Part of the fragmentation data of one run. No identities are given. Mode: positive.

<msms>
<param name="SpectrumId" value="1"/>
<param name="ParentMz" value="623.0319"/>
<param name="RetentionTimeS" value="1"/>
<mz>287.946 289.941 290.926 291.937 331.953 351.960 353.955 373.961 393.968 395.967 413.975 415.970 455.985 457.982 475.993 477.989 478.985 540.006 541.007 558.015 559.014 623.032</mz>
<intensity>4 6 5 5 15 10 5 4 24 5 15 13 21 7 22 42 5 100 13 34 4 94</intensity>
</msms>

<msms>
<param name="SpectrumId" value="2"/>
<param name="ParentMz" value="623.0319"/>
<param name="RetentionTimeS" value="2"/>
<mz>269.936 287.947 289.943 329.957 331.952 351.959 353.955 373.965 393.969 395.965 413.976 415.971 455.987 457.982 475.993 477.989 478.988 540.006 541.008 558.016 559.017 623.031</mz>
<intensity>4 4 6 4 12 9 5 5 23 4 15 16 18 5 24 37 5 100 12 32 4 100</intensity>
</msms>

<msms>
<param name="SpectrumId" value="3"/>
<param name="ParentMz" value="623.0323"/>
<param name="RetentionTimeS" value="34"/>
<mz>269.935 287.945 289.942 290.929 329.957 331.952 351.960 353.956 373.961 393.970 395.967 413.977 415.971 455.986 457.979 475.994 477.989 478.987 540.006 541.010 558.017 623.033</mz>
<intensity>4 5 6 4 4 10 7 6 5 24 5 12 14 20 5 24 37 6 100 12 30 95</intensity>
</msms>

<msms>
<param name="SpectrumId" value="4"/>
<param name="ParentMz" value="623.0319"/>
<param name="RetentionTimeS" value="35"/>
<mz>269.936 289.942 290.926 331.953 333.949 351.960 353.956 373.963 393.969 395.968 413.975 415.972 455.987 457.982 475.994 477.989 478.988 540.006 541.008 558.018 559.019 623.032</mz>
<intensity>4 6 4 12 4 8 5 4 21 5 12 11 17 6 23 37 4 99 13 32 5 100</intensity>
</msms>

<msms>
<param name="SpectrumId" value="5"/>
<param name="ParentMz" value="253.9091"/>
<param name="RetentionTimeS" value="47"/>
<mz>110.071 111.073 112.086 129.102 156.075 157.078 162.100 166.063 176.119 183.147 195.106 204.120 209.137 213.925 221.140 222.144 231.123 232.124 235.119 237.128 238.168 249.133</mz>
<intensity>100 8 8 27 80 11 5 7 18 11 8 5 6 7 8 5 63 12 12 7 5 22</intensity>
</msms>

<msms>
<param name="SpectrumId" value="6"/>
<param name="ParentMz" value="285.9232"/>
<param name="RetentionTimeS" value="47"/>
<mz>110.071 112.083 115.088 129.101 156.076 162.100 166.058 176.117 183.150 195.111 207.123 211.118 212.122 217.106 221.138 228.144 231.123 232.131 235.117 249.098 253.127 254.159</mz>
<intensity>100 8 10 17 49 10 10 20 15 9 11 62 9 8 8 30 47 9 48 11 11 9</intensity>
</msms>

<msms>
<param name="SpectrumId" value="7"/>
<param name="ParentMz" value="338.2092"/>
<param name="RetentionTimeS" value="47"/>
<mz>110.070 112.088 129.100 156.075 157.076 157.105 162.107 176.117 183.149 194.130 209.131 212.137 231.122 232.124 235.117 237.147 238.164 253.175 254.159 271.189 284.171 335.219</mz>
<intensity>51 8 22 100 10 11 8 13 23 12 8 7 83 10 12 8 18 8 19 19 9 11</intensity>
</msms>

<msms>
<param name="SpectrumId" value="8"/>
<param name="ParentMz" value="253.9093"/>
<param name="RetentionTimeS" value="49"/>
<mz>95.060 110.071 111.073 112.086 129.102 156.076 157.079 166.062 176.117 177.118 183.149 195.112 221.139 231.123 232.126 235.120 238.166 249.133</mz>
<intensity>4 100 7 8 22 70 6 4 21 3 14 6 9 45 7 9 7 15</intensity>
</msms>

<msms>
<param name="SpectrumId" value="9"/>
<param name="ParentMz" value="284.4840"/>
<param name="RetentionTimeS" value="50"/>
<mz>110.071 111.074 112.086 115.086 129.101 156.076 162.101 166.060 169.099 176.117 185.102 207.123 211.118 212.120 217.108 228.145 231.123 232.124 235.118 236.121 249.140 253.129</mz>
<intensity>100 7 5 5 6 56 8 8 10 5 10 20 76 9 9 33 21 5 58 8 5 21</intensity>
</msms>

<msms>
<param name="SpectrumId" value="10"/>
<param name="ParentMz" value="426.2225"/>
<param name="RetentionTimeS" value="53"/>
<mz>110.070 156.076 158.963 191.076 192.080 207.119 211.118 219.082 220.934 228.141 235.119 248.094 253.127 290.122 292.121 359.167</mz>
<intensity>8 12 5 100 6 4 4 17 8 4 7 4 11 7 5 8</intensity>
</msms>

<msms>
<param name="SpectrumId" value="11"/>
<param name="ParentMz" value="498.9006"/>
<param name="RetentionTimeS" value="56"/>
<mz>158.964 191.075 219.081 226.950</mz>
<intensity>100 14 10 89</intensity>
</msms>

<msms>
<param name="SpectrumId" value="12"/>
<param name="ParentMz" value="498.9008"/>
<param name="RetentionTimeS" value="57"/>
<mz>158.963 175.116 177.060 179.089 191.039 191.075 200.042 219.081 226.949 228.959 290.146 327.066 335.088 347.136 357.075 363.162 365.107 373.156 430.199 431.205 432.260 497.282</mz>
<intensity>100 4 7 4 4 19 5 38 67 4 4 7 5 3 6 5 8 4 24 6 8 4</intensity>
</msms>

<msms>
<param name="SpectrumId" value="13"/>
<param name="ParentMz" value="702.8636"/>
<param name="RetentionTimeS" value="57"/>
<mz>158.965 175.120 177.058 200.040 219.080 226.949 235.054 244.138 248.068 262.075 335.092 357.068 373.159 383.185 404.194 430.199 431.178 479.098 498.195 506.203 610.262 701.272</mz>
<intensity>9 10 9 8 38 100 11 11 12 17 10 9 8 8 12 21 12 8 10 9 8 16</intensity>
</msms>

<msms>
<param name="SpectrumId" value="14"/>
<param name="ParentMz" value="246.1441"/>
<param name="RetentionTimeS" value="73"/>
<mz>110.070 111.070 112.082 115.089 116.069 129.103 133.060 140.085 143.117 163.085 166.060 175.118 176.117 181.092 183.147 197.103 201.120 221.141 229.126 231.125 232.111 235.119</mz>
<intensity>100 7 6 13 18 19 33 7 15 10 15 15 15 8 7 14 6 13 6 53 8 17</intensity>
</msms>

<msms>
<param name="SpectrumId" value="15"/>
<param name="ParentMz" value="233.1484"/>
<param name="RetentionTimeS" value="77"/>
<mz>95.059 109.055 110.071 111.068 120.062 122.071 123.057 129.103 137.069 148.048 152.068 154.068 162.104 166.060 183.149 184.957 190.095 202.963 207.121 212.952 217.107 218.088</mz>
<intensity>5 5 100 6 5 5 5 9 5 4 12 4 14 4 5 12 5 8 15 4 32 6</intensity>
</msms>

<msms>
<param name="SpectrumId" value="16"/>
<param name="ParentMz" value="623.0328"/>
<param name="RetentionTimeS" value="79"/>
<mz>289.942 290.927 291.938 329.956 331.953 333.948 351.957 353.954 373.963 393.970 395.966 413.975 415.972 455.987 457.983 475.994 477.991 478.992 540.005 541.010 558.017 623.033</mz>
<intensity>6 5 5 5 11 5 8 6 4 20 4 12 12 21 7 20 36 5 97 12 32 100</intensity>
</msms>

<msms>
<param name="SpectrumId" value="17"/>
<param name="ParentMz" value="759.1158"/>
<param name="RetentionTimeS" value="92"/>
<mz>121.063 122.069 138.087 540.016 622.028 623.029 624.031</mz>
<intensity>30 5 10 5 100 12 4</intensity>
</msms>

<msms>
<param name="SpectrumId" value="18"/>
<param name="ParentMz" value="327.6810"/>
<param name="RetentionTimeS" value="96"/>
<mz>110.071 111.073 127.087 129.101 136.075 138.066 145.095 156.075 166.058 175.117 181.107 187.072 209.102 213.122 227.113 228.116 240.134 241.117 251.149 290.160 298.139 308.172</mz>
<intensity>100 7 3 18 6 3 3 10 4 5 7 7 18 8 82 9 4 7 5 4 13 5</intensity>
</msms>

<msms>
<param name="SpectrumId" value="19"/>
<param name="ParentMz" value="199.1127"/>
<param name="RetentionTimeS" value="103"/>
<mz>110.071 111.076 154.074 156.075 166.061 178.133 181.107 190.133 197.096 197.123</mz>
<intensity>100 6 4 5 11 7 5 3 4 4</intensity>
</msms>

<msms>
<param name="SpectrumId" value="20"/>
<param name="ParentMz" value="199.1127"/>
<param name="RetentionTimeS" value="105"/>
<mz>110.071 111.074 120.081 154.074 156.077 166.062 169.132 178.134 181.111 197.126</mz>
<intensity>100 7 8 4 5 9 3 10 3 7</intensity>
</msms>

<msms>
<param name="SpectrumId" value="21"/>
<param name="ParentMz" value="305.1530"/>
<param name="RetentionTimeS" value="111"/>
<mz>115.086 136.075 138.065 155.116 173.127 185.093 202.118 203.102 209.103 227.113 228.117 244.139 245.143 275.148</mz>
<intensity>4 20 4 5 11 17 3 11 15 100 13 73 12 3</intensity>
</msms>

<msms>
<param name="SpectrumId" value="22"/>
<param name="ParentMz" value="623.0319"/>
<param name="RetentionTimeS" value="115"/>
<mz>287.947 289.940 290.927 329.956 331.952 333.948 351.961 353.955 373.965 393.971 395.966 413.975 415.970 455.988 457.985 475.993 477.989 478.985 540.006 541.007 558.018 623.034</mz>
<intensity>5 6 5 4 9 4 7 4 4 21 4 14 13 16 6 20 40 4 100 13 34 94</intensity>
</msms>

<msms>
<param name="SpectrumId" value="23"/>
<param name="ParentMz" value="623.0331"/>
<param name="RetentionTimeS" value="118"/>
<mz>289.941 290.929 331.951 351.959 353.954 393.969 395.969 413.978 415.975 455.988 457.978 475.993 477.989 478.986 540.005 541.009 558.015 559.015 623.033</mz>
<intensity>7 3 10 6 5 19 4 12 14 20 5 19 37 4 91 12 32 4 100</intensity>
</msms>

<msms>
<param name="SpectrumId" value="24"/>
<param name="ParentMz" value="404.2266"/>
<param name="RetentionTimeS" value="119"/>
<mz>110.071 129.102 130.047 138.065 143.119 147.076 155.088 157.098 169.169 186.088 227.103 231.124 244.128 245.130 248.150 266.124 266.159 299.170 323.147 334.222 351.141 394.213</mz>
<intensity>18 7 12 6 7 38 6 5 5 10 23 29 100 11 5 12 13 9 8 5 10 6</intensity>
</msms>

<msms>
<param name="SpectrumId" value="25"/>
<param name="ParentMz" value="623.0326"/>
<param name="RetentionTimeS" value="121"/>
<mz>269.936 287.946 289.945 331.956 333.949 351.960 373.963 393.969 395.971 411.979 413.973 415.971 455.987 457.983 475.995 477.988 478.990 540.006 541.011 558.016 559.023 623.032</mz>
<intensity>4 4 7 14 4 9 5 21 5 4 13 15 14 5 19 43 4 100 10 36 4 99</intensity>
</msms>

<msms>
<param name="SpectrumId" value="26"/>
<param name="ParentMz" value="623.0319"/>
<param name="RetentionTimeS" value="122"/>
<mz>287.947 289.943 290.924 329.959 331.954 333.948 351.958 353.957 393.972 395.967 413.978 415.973 455.986 457.982 475.992 477.989 478.986 540.005 541.008 558.017 559.020 623.033</mz>
<intensity>5 5 6 4 10 4 9 5 21 4 14 13 20 5 22 40 5 92 11 32 4 100</intensity>
</msms>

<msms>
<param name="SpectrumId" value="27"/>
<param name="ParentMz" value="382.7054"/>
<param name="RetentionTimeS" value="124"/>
<mz>110.072 127.086 129.102 143.081 155.081 164.088 171.074 185.100 187.108 188.108 225.101 228.133 231.121 237.133 242.119 244.127 254.162 306.156 311.174 312.166 339.168 357.175</mz>
<intensity>13 12 11 9 14 8 9 11 100 11 24 11 10 9 16 14 27 11 13 9 15 10</intensity>
</msms>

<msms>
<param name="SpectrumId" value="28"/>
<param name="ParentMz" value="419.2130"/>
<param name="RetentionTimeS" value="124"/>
<mz>112.088 115.087 120.079 127.084 129.102 155.080 171.076 187.107 197.103 204.105 214.129 217.085 228.132 241.134 242.113 244.128 263.108 268.131 284.120 356.197 357.176 384.198</mz>
<intensity>7 9 7 12 7 16 12 100 30 8 31 9 16 7 8 16 10 10 6 9 13 44</intensity>
</msms>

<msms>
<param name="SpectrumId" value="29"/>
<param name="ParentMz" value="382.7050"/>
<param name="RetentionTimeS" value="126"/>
<mz>110.071 127.086 129.104 136.075 143.084 155.084 156.075 185.102 187.107 195.112 203.101 227.105 228.136 231.122 233.140 238.144 244.128 254.163 269.151 283.186 311.184 381.175</mz>
<intensity>33 18 22 12 13 37 14 17 100 14 12 12 13 15 17 11 12 35 10 24 34 18</intensity>
</msms>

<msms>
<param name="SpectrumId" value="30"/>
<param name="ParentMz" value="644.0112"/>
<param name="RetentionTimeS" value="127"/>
<mz>127.088 143.118 155.082 171.077 203.101 231.122 244.167 251.105 266.166 284.127 299.130 330.112 341.136 373.172 457.206 474.219 486.226 487.221 543.236 580.310 642.314 644.013</mz>
<intensity>19 13 16 17 13 23 48 12 12 14 12 36 12 38 35 14 40 25 19 16 16 100</intensity>
</msms>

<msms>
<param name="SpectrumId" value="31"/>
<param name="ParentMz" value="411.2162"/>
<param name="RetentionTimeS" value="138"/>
<mz>110.070 127.085 129.102 155.081 159.079 171.074 175.117 187.107 188.112 197.129 211.107 217.081 228.133 262.140 268.130 294.153 306.154 311.184 340.211 341.211 357.178 368.203</mz>
<intensity>9 17 24 19 6 7 7 100 13 6 9 8 13 6 12 10 7 24 8 7 9 18</intensity>
</msms>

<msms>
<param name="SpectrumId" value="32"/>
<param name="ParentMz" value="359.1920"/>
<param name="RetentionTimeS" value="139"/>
<mz>110.070 113.071 129.101 130.049 136.076 143.085 143.117 147.081 157.108 171.076 171.115 183.147 189.086 190.088 211.108 211.144 261.148</mz>
<intensity>4 3 4 5 4 4 25 4 3 4 3 22 100 7 5 5 5</intensity>
</msms>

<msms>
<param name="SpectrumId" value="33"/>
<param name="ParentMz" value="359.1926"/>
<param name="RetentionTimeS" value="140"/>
<mz>110.069 113.074 115.083 120.061 129.102 130.094 143.081 143.116 144.120 147.074 148.059 167.083 183.149 184.157 189.086 190.089 243.135 260.199 261.142</mz>
<intensity>7 4 3 4 9 4 5 23 3 3 7 3 33 4 100 8 3 3 8</intensity>
</msms>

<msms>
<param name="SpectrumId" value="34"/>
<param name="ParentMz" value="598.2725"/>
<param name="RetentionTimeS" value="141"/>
<mz>102.056 124.037 129.102 141.066 147.076 159.075 171.075 187.073 227.101 240.133 244.128 245.076 245.134 262.103 301.150 321.189 339.198 414.200 430.226 511.248 515.227 598.267</mz>
<intensity>10 12 10 17 16 17 11 22 11 26 100 10 18 23 14 12 28 27 16 23 27 26</intensity>
</msms>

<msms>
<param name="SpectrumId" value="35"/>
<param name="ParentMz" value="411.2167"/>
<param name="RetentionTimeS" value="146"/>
<mz>127.085 139.085 155.082 171.078 187.107 188.111 211.104 219.135 228.132 233.130 244.128 268.128 283.185 294.156 311.182 312.188 323.180 340.206 357.179 368.202 369.209 380.243</mz>
<intensity>18 4 10 5 100 12 11 8 11 7 6 7 5 5 14 5 6 12 4 23 5 5</intensity>
</msms>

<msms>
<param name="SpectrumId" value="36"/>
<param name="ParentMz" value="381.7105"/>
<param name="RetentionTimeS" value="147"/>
<mz>101.071 110.071 119.049 129.066 129.102 136.075 137.078 147.043 181.096 211.117 215.138 216.142 239.114 239.150 240.102 240.135 257.123 292.129 343.234 351.166 367.206 368.203</mz>
<intensity>4 4 10 4 32 100 8 13 19 5 48 6 9 17 3 26 6 6 9 5 4 3</intensity>
</msms>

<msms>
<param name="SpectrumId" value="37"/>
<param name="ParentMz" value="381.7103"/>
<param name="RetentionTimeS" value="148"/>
<mz>119.047 128.082 129.065 129.101 136.075 137.078 146.094 147.043 181.096 202.085 211.120 215.138 216.142 239.112 239.150 240.099 240.134 292.129 343.234 350.183 351.169 367.208</mz>
<intensity>6 4 4 31 100 12 5 10 18 4 6 45 5 9 16 5 24 4 6 3 5 5</intensity>
</msms>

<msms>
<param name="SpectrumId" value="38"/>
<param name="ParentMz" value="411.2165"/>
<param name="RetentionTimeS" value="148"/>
<mz>127.086 136.072 155.083 187.106 188.107 211.107 212.107 219.132 228.131 233.132 235.141 237.135 244.127 268.126 283.189 294.154 311.180 323.180 340.206 357.175 368.202 369.206</mz>
<intensity>12 6 13 100 5 9 4 4 8 5 3 4 11 5 4 4 17 4 5 4 20 5</intensity>
</msms>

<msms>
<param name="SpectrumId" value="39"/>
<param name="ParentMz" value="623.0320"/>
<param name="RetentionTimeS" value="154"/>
<mz>289.946 290.926 291.937 329.959 331.954 351.961 371.965 373.965 393.969 395.967 413.975 415.973 455.986 457.983 475.994 477.989 478.985 540.006 541.007 558.017 559.018 623.032</mz>
<intensity>5 5 4 4 10 9 5 5 23 6 14 13 21 6 21 37 5 100 11 34 5 99</intensity>
</msms>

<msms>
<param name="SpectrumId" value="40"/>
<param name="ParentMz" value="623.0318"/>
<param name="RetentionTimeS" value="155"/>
<mz>269.936 287.945 289.945 329.956 331.953 333.946 351.959 353.957 373.965 393.970 395.964 413.977 415.971 455.986 457.985 475.993 477.989 478.988 540.006 541.009 558.018 623.031</mz>
<intensity>4 5 6 5 15 5 9 4 5 23 5 14 15 17 6 22 39 6 98 11 32 100</intensity>
</msms>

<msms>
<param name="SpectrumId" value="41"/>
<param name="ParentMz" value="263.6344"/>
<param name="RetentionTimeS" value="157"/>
<mz>110.071 111.077 113.071 138.066 141.068 143.117 147.112 156.075 166.060 178.132 181.109 209.102 226.157 227.113 228.114 229.117 244.163 245.140 251.148</mz>
<intensity>100 5 3 4 4 9 5 4 14 4 10 21 3 74 7 3 13 5 12</intensity>
</msms>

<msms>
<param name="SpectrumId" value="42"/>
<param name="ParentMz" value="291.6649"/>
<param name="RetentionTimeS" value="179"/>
<mz>110.068 129.101 130.063 131.080 132.080 136.074 137.067 147.113 159.090 169.135 173.085 181.092 209.137 215.138 216.140 233.128 237.129 240.097 240.132 247.104 254.149 275.104</mz>
<intensity>20 77 12 32 16 79 11 12 24 13 11 26 12 100 14 17 15 14 67 47 12 13</intensity>
</msms>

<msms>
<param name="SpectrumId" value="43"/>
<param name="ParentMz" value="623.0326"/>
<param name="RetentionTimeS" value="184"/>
<mz>245.935 287.948 289.944 290.925 291.937 331.949 351.960 393.969 413.974 415.969 455.985 457.986 475.994 477.989 478.986 540.006 541.008 558.018 559.020 623.032</mz>
<intensity>4 4 6 6 4 8 9 22 12 9 18 4 20 35 4 98 11 29 4 100</intensity>
</msms>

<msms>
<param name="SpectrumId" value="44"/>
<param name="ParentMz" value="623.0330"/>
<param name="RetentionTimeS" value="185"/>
<mz>287.944 289.942 291.939 329.955 331.954 333.948 351.959 353.954 373.961 393.969 395.963 413.977 415.970 452.213 455.988 457.982 475.994 477.989 540.006 541.010 558.017 623.032</mz>
<intensity>3 8 4 4 8 4 8 4 4 21 4 10 11 3 19 4 18 38 96 12 32 100</intensity>
</msms>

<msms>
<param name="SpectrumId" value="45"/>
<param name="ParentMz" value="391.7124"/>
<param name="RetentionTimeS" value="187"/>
<mz>120.078 129.102 155.081 164.097 196.096 196.131 203.104 212.127 229.153 230.139 231.173 263.174 276.128 309.179 310.183 313.198 339.194 355.188 356.190 357.200 358.203 375.211</mz>
<intensity>14 25 15 13 26 30 44 26 12 100 30 16 12 97 25 65 28 62 21 41 13 16</intensity>
</msms>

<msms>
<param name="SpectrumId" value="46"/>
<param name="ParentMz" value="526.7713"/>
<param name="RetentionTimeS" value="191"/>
<mz>110.070 129.101 138.066 167.079 178.132 203.102 204.105 223.152 239.153 240.137 244.130 244.167 251.151 302.163 341.219 342.223 361.192 379.213 411.728 424.725 483.221 501.231</mz>
<intensity>20 7 6 5 6 100 9 31 5 8 8 7 25 5 30 5 13 7 5 4 4 8</intensity>
</msms>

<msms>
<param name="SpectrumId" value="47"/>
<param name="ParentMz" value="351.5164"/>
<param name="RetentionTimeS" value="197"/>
<mz>110.071 120.079 129.101 136.074 143.081 155.088 171.077 178.133 181.104 183.147 187.108 199.176 203.101 223.155 231.121 239.100 239.150 240.134 249.154 251.149 252.148 344.171</mz>
<intensity>100 30 27 32 13 13 19 44 12 13 27 12 24 95 16 19 13 17 15 61 15 13</intensity>
</msms>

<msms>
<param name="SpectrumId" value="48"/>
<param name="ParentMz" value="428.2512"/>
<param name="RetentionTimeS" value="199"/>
<mz>110.070 127.084 129.101 155.080 171.078 183.152 187.105 189.088 197.129 199.107 204.135 227.099 228.100 231.124 232.127 241.080 244.128 251.150 266.123 266.159 374.199 428.246</mz>
<intensity>41 16 74 38 22 22 23 23 29 15 35 30 17 100 23 32 54 15 15 20 25 46</intensity>
</msms>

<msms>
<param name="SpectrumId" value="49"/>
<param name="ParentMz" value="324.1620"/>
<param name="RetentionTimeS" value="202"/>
<mz>110.071 112.087 157.109 178.087 183.122 183.149 200.150 210.088 212.104 213.085 227.111 229.154 254.124 255.109 269.161 271.151 272.134 273.137</mz>
<intensity>3 3 3 4 4 9 8 7 3 10 3 10 3 7 4 7 100 14</intensity>
</msms>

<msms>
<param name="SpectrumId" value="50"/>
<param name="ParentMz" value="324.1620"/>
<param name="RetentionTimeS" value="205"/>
<mz>112.086 178.089 183.124 183.148 200.150 210.089 213.087 227.113 229.154 254.124 255.108 269.160 271.150 272.134 273.137 292.163</mz>
<intensity>4 6 4 7 10 8 9 4 10 3 6 4 6 100 13 4</intensity>
</msms>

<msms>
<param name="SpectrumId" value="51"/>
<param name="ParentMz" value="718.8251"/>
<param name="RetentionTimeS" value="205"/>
<mz>129.062 155.081 171.076 242.111 244.128 272.126 300.121 325.149 414.199 415.151 428.175 462.227 511.248 628.264 654.796 655.300 655.787 681.317 715.867 716.367 716.857 718.828</mz>
<intensity>13 26 40 16 65 16 38 17 32 23 16 17 34 14 100 59 23 36 19 25 14 52</intensity>
</msms>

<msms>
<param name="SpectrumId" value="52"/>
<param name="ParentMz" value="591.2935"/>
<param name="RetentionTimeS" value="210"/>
<mz>110.071 148.059 157.096 185.090 223.154 224.155 235.092 240.133 251.149 252.152 314.133 332.144 333.147 361.197 379.205 411.727 424.716 425.217 425.724 474.251 582.288 591.293</mz>
<intensity>21 6 13 25 47 6 26 6 28 5 7 100 15 14 8 5 12 6 5 6 5 25</intensity>
</msms>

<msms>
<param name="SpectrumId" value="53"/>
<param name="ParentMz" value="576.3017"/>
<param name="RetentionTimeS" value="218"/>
<mz>110.071 155.089 183.148 187.106 217.118 218.121 235.118 244.128 249.096 259.134 266.124 314.170 315.172 357.176 363.176 391.171 405.721 419.719 420.220 500.238 573.315 576.301</mz>
<intensity>7 6 7 5 46 4 15 6 5 4 21 100 17 5 23 5 5 11 5 7 11 12</intensity>
</msms>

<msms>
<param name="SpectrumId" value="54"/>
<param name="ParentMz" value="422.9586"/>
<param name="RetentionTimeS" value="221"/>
<mz>110.070 129.101 130.104 157.132 173.127 183.148 184.150 197.128 210.160 211.143 217.118 219.132 226.154 228.169 239.149 256.165 268.176 327.238 361.755 362.254 405.268 414.276</mz>
<intensity>5 100 8 9 5 36 4 5 7 21 7 11 4 14 5 10 8 7 10 5 6 8</intensity>
</msms>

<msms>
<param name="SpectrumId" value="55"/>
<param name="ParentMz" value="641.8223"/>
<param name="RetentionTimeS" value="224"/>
<mz>195.111 217.117 218.120 235.118 266.123 269.106 314.170 315.173 363.176 380.170 380.670 391.171 397.164 398.165 428.697 471.241 485.241 485.739 533.765 573.313 631.276 641.821</mz>
<intensity>3 35 4 7 4 19 100 17 10 16 5 3 15 3 4 4 8 5 4 8 5 14</intensity>
</msms>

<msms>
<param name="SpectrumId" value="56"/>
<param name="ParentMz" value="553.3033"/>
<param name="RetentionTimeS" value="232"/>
<mz>143.081 155.082 171.075 183.148 188.070 211.144 217.117 227.137 244.129 268.127 301.149 314.170 329.182 353.217 381.212 411.727 412.228 438.233 496.762 497.263 533.307 553.304</mz>
<intensity>16 40 56 61 19 19 31 17 31 17 39 57 16 41 21 43 23 17 100 46 22 74</intensity>
</msms>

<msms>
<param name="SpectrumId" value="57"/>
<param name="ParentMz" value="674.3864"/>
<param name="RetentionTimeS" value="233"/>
<mz>116.071 129.101 136.074 155.081 171.076 181.132 183.149 217.117 233.128 234.130 244.128 261.123 262.125 279.133 281.197 299.206 314.170 376.185 377.187 475.254 559.323 674.387</mz>
<intensity>9 14 10 9 17 10 16 10 76 12 14 100 15 24 17 33 12 63 13 9 21 62</intensity>
</msms>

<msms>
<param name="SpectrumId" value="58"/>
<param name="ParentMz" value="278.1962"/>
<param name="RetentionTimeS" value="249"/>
<mz>120.080 129.101 130.105 136.075 181.132 183.148 188.070 210.159 211.146 228.169 229.154 230.158 231.112 238.153 254.150 256.164 257.167</mz>
<intensity>14 69 5 3 4 14 3 15 5 26 100 14 8 6 11 30 5</intensity>
</msms>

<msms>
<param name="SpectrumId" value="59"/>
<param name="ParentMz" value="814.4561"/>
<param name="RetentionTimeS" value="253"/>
<mz>147.076 180.101 216.122 244.128 245.131 263.174 291.169 293.185 303.170 321.180 322.182 388.222 418.232 440.249 441.251 487.290 488.292 517.301 518.304 730.414 742.414 760.425</mz>
<intensity>4 5 4 100 13 4 13 12 5 23 4 5 7 37 8 19 5 27 8 5 5 10</intensity>
</msms>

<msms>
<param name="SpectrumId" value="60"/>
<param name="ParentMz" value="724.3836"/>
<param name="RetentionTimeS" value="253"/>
<mz>143.117 155.080 172.107 226.154 244.128 245.129 254.149 341.179 343.160 382.207 428.214 429.218 453.279 456.244 481.277 482.278 496.761 497.270 498.274 612.309 722.320 724.392</mz>
<intensity>6 9 9 9 62 6 19 7 11 24 64 16 18 11 100 26 23 78 17 10 13 36</intensity>
</msms>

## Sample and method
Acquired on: maXis
Study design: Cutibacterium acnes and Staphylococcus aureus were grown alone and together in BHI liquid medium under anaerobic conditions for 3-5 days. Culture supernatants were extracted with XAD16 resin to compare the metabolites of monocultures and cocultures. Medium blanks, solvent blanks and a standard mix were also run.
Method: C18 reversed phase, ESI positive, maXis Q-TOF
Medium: BHI liquid medium
Run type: medium control
Dataset: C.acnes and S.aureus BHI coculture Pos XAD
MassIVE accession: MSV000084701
